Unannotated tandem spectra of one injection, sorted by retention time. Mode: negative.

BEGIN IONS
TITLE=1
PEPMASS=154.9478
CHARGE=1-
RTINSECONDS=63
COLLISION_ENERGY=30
96.2207 263
141.0353 312
154.9480 999
END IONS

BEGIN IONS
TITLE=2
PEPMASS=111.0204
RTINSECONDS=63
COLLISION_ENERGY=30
41.9988 325
95.0712 144
107.9591 127
111.0201 999
END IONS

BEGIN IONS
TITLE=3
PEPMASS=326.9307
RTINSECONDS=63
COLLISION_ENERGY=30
52.0121 492
68.7283 491
79.2813 500
119.5028 407
190.9562 999
212.1128 404
291.5926 419
END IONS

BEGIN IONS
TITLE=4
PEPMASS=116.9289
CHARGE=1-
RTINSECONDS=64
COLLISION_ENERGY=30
73.0298 20
99.9262 21
116.9290 999
END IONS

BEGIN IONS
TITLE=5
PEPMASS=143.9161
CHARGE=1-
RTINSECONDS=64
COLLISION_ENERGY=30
99.9263 999
134.9008 251
143.9171 262
END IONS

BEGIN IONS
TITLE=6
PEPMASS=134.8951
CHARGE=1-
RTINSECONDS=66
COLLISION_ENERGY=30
50.0357 12
67.0400 14
112.0449 11
134.8952 999
END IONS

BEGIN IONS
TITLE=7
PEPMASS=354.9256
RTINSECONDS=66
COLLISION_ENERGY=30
57.0332 305
186.0944 340
218.9507 999
323.1274 377
END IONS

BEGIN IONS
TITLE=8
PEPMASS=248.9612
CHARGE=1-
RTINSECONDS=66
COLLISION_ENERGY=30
72.3113 577
107.4143 587
112.9855 999
115.9198 653
141.9048 588
158.3742 741
END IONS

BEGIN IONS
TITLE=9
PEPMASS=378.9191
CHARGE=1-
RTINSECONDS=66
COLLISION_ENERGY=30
53.6176 698
67.6234 681
87.2689 781
103.8253 703
109.2629 805
174.9562 999
END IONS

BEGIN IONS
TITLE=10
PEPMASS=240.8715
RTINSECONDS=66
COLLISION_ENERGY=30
60.4340 156
62.2360 125
70.1882 129
72.7301 135
81.9965 151
173.0462 332
219.6428 138
240.8717 999
END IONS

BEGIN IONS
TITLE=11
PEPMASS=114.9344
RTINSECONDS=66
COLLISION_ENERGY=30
41.1485 81
54.6482 84
63.1373 84
90.4087 95
93.3439 79
94.6560 74
114.9347 999
END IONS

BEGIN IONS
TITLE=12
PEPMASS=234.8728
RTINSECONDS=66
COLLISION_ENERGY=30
74.3986 209
74.8049 206
76.7557 198
98.1333 209
151.5550 233
234.8727 999
END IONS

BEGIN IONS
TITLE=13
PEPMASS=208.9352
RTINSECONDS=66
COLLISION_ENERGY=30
51.9136 647
119.7556 655
178.9121 999
END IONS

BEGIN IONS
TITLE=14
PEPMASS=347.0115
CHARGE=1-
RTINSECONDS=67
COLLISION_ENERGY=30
82.7885 898
181.8916 919
185.0563 789
237.1374 999
241.3432 880
END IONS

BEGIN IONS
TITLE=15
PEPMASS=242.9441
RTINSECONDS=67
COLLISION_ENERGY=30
54.8328 776
174.9563 999
224.7519 977
END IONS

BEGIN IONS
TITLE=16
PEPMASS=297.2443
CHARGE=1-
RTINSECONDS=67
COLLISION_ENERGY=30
50.4680 286
51.6360 263
60.3932 293
61.1541 253
69.4954 275
84.3182 251
88.1341 258
104.4337 278
144.6449 235
166.9520 285
297.2463 999
END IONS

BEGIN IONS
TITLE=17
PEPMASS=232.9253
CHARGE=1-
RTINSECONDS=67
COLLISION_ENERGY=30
52.7443 242
53.6378 253
60.0442 301
62.8766 288
90.5525 250
135.6190 266
204.4435 269
214.9157 624
232.9263 999
END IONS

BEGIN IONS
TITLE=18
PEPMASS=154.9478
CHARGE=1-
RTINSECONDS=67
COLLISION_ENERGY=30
40.2454 469
62.7118 390
111.0196 507
118.3937 341
136.6818 356
139.5279 357
154.9487 999
END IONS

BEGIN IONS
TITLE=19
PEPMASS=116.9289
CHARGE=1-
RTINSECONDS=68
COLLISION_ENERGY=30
73.0298 17
99.9261 20
116.9289 999
END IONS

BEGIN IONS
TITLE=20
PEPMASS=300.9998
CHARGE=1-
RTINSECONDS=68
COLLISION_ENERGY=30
65.0339 124
85.3824 126
99.0089 719
109.8377 126
300.9998 999
END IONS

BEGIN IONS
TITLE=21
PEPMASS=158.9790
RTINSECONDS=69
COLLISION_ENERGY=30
114.9894 339
120.9056 167
130.9843 999
END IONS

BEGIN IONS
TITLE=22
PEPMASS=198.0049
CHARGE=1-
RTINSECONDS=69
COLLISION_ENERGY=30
48.7554 849
51.3601 843
109.8555 834
198.0057 999
END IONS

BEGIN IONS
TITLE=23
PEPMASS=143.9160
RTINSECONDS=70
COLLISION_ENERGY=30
60.2045 197
67.2498 157
92.7473 192
98.4233 173
99.9261 999
131.2292 176
143.9161 218
END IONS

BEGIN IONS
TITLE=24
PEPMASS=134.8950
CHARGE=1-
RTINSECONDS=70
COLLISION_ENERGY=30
92.0260 14
131.0527 10
134.8951 999
END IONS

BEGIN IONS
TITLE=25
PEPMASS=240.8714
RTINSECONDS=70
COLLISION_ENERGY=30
97.3617 174
113.2788 200
173.0463 214
240.8706 999
END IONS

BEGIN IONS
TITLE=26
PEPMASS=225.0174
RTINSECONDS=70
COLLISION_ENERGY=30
71.9335 883
82.0371 882
97.0945 924
129.0923 999
END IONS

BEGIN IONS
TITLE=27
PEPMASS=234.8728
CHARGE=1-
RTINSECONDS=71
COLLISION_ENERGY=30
56.0333 233
105.8781 207
204.2498 234
234.8727 999
END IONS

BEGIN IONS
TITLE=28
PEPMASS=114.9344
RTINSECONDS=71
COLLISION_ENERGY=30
42.0946 58
45.8503 62
50.9540 59
71.7019 55
114.9345 999
END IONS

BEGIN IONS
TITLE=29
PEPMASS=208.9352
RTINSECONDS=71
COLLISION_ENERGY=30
78.5122 939
127.2860 999
END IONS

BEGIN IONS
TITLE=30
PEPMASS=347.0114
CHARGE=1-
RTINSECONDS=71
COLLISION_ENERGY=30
57.8503 999
68.0863 830
70.3906 873
72.4894 907
228.8309 940
END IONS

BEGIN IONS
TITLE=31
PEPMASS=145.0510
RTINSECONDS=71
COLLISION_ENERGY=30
57.0349 844
59.7698 813
90.6510 952
145.0525 999
END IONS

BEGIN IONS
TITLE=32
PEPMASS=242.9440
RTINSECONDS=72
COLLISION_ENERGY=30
51.0767 560
144.0988 545
146.9618 856
174.9561 999
END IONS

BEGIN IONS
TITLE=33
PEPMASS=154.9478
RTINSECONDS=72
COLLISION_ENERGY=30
47.8148 224
51.1136 272
98.5384 240
98.9209 243
111.0203 721
129.4951 262
154.9481 999
END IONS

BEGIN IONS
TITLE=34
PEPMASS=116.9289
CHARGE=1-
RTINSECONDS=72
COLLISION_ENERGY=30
73.0298 13
99.9260 19
116.9289 999
END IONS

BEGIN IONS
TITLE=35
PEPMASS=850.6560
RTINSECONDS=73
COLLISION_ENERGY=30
110.1212 895
143.9833 933
189.0397 894
194.1562 876
216.0129 975
236.0768 879
246.1385 940
285.6851 951
440.4234 845
550.1771 920
589.5327 909
606.5977 912
638.4347 908
697.1181 999
END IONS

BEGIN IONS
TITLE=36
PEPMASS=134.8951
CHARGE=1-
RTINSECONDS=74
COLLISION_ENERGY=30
134.0479 144
134.8951 999
135.0317 71
135.0461 33
END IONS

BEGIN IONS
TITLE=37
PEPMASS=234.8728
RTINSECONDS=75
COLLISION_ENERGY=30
115.6083 212
120.4558 183
134.1754 211
234.8740 999
END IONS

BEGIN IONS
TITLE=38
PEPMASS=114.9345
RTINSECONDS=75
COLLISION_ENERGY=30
82.5562 63
110.9432 70
114.9344 999
END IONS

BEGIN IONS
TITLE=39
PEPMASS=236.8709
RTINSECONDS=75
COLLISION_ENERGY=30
92.9647 214
236.8710 999
END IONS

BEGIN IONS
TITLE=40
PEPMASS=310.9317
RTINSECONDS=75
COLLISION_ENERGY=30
81.6807 677
101.0256 674
174.9566 999
END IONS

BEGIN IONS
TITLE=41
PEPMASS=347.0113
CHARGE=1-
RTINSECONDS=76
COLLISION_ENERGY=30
62.3126 841
72.5740 847
147.9495 862
218.3158 789
252.3943 740
305.5008 999
333.8320 802
END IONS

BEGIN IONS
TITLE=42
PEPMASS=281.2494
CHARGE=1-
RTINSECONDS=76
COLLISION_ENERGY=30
78.2380 134
281.2509 999
END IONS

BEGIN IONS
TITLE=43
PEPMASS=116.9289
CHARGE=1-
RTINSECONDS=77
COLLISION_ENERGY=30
73.0298 13
99.9260 18
116.9290 999
END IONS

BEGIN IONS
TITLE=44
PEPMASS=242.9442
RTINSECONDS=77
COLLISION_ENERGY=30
160.0267 498
174.9571 999
196.8723 489
END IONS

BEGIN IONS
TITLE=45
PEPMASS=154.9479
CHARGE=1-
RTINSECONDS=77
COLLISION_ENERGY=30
44.6451 350
55.9847 348
81.4338 479
111.0204 651
154.9483 999
END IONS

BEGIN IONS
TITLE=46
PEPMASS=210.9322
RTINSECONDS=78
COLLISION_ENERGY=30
49.8570 814
51.4670 926
98.0542 999
END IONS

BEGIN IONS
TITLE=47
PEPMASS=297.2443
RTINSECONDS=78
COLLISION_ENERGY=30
168.1414 222
297.2449 999
END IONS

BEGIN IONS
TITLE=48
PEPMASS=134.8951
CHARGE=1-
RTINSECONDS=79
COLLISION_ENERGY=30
43.3462 60
59.3575 52
69.3598 49
107.6660 50
134.8951 999
END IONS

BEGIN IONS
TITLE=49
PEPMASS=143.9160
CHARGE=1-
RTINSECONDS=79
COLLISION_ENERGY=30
99.9262 999
110.8294 88
143.9162 246
END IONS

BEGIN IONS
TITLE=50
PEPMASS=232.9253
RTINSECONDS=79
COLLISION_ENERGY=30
52.2391 454
56.8672 521
170.6181 432
232.9258 999
END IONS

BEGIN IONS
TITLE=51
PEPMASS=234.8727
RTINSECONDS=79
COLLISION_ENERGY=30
51.9289 147
63.4183 141
74.2264 134
88.9449 160
92.6483 171
113.7311 153
234.8719 999
END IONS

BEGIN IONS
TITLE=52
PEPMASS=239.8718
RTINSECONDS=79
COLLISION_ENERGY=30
66.0287 187
92.0418 191
239.8710 999
END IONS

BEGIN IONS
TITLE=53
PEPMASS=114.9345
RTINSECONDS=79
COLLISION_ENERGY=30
45.2783 53
45.8659 63
90.5307 52
98.4162 51
107.8024 58
114.9345 999
END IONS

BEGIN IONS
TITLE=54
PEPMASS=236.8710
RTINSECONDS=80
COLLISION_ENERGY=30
124.5964 226
190.3129 218
192.6538 222
236.8721 999
END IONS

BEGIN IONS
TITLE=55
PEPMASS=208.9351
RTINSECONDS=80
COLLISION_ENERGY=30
55.5339 892
59.4545 879
63.1060 787
65.3099 822
81.1246 999
98.9467 786
END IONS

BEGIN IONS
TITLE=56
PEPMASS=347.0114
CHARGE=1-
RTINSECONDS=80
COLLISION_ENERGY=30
57.4094 761
58.7710 765
92.0737 823
154.6099 868
215.9885 768
325.9168 999
END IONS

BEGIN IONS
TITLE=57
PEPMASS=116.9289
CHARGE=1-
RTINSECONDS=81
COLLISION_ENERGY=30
73.0297 13
99.9260 18
116.9289 999
END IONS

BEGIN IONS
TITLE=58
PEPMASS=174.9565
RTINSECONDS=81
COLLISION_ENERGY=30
44.9984 207
59.0142 22
85.0301 27
86.0332 37
111.0458 27
112.0489 81
118.9667 81
129.0564 20
130.0233 29
130.0595 83
146.9617 999
155.9472 49
156.9446 72
174.9560 96
END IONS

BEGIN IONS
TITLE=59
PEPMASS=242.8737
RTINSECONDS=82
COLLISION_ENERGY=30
52.3593 156
116.1773 174
155.7107 161
201.9610 174
205.9071 199
235.6669 180
242.8736 999
END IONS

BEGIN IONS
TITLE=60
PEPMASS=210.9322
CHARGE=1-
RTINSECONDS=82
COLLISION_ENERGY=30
51.6449 993
54.0740 999
62.9669 993
73.7641 985
118.8188 974
END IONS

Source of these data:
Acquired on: Thermo Orbitrap Exploris 120
Preparation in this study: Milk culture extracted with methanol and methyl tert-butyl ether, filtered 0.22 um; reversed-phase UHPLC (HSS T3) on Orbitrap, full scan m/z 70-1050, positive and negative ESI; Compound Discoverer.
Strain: isolate GR1
Treatment: thermophilic isolate inoculated, 55 C for 48 hours
Group: thermophile
Material: sterilized milk culture
Method: negative ion mode
Dataset: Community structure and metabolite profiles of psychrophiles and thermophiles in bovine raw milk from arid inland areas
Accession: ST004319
